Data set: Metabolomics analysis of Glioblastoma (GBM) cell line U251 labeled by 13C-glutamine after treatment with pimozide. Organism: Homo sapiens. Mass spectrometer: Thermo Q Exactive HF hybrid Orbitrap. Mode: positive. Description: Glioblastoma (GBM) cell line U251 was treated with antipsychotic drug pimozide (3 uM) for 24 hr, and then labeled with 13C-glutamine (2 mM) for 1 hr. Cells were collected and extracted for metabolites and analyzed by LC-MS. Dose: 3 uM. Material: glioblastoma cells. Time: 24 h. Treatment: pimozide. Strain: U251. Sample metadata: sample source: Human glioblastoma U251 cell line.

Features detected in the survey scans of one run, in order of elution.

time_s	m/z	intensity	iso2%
469	422.035	3.7e5	-
470	303.047	2.9e5	-
470	104.070	3.0e5	-
471	188.139	3.7e5	-
472	190.163	3.4e5	-
472	245.056	3.9e5	-
473	283.094	1.8e5	-
474	208.982	3.1e5	-
474	140.995	2.3e5	-
474	187.001	8.0e5	-
476	427.094	2.1e5	-
476	193.082	1.7e5	-
476	147.168	1.7e5	-
476	246.181	1.2e6	-
477	205.154	9.6e5	-
480	260.196	9.1e5	-
480	618.174	1.1e6	13
480	613.157	8.8e5	16
480	640.156	1.7e5	-
480	312.099	7.3e5	-
480	310.590	2.6e5	-
480	308.082	2.2e5	-
480	623.190	3.3e5	-
481	294.058	4.8e5	-
481	299.013	9.3e5	-
481	277.031	1.0e6	-
481	260.024	1.6e5	-
481	320.995	1.8e5	-
483	175.144	2.1e5	-
489	389.131	1.7e5	-
490	405.008	2.0e5	-
491	598.067	4.2e5	-
493	444.031	1.8e5	-
505	322.992	1.2e6	3
505	362.984	5.1e5	-
505	358.029	2.4e5	-
506	353.002	1.7e5	-
507	243.026	2.7e5	-
507	371.013	2.5e5	-
512	84.081	1.2e6	-
512	191.076	5.9e5	-
512	148.110	3.6e5	-
512	185.069	2.5e5	-
513	129.102	8.5e5	-
513	359.166	2.4e5	-
513	843.607	2.3e5	-
513	149.117	1.9e5	-
518	841.775	2.0e5	-
518	95.060	2.5e5	-
518	194.032	5.5e5	-
518	157.073	5.2e5	-
518	200.040	2.7e5	-
518	93.045	1.9e5	-
518	841.944	1.9e5	-
519	60.064	2.8e5	-
519	842.027	2.1e5	-
520	841.775	2.0e5	-
521	104.107	5.3e5	-
521	213.074	2.5e5	-
521	219.082	1.8e5	-
521	349.230	1.1e6	-
521	130.097	4.2e5	-
521	158.092	4.3e5	-
521	177.124	3.8e5	-
521	841.859	1.8e5	-
522	70.065	1.8e5	-
522	309.165	2.4e5	-
525	116.070	4.9e5	-
525	133.097	6.0e5	-
525	325.160	4.4e5	-
526	487.214	6.6e5	-
528	268.104	1.0e6	-
535	204.134	2.1e5	-
537	144.102	3.6e5	-
543	246.156	2.1e5	-
546	265.112	3.6e5	-
546	144.063	1.8e5	-
546	69.045	2.7e5	-
548	74.096	3.8e5	-
548	222.112	1.2e6	-
549	309.137	1.1e6	-
549	206.152	5.7e5	-
549	146.117	3.2e5	-
549	180.088	3.2e5	-
549	453.767	2.5e5	-
549	192.159	2.4e5	-
549	620.933	2.1e5	-
549	188.074	1.9e5	-
549	464.277	1.6e5	-
549	204.123	1.1e6	5
549	129.052	7.9e5	-
549	170.081	6.7e5	-
549	136.062	6.4e5	-
549	420.761	5.0e5	-
549	152.070	4.2e5	-
549	308.091	2.6e5	-
549	271.181	2.4e5	-
549	174.149	2.3e5	-
549	88.112	2.3e5	-
549	116.107	2.2e5	-
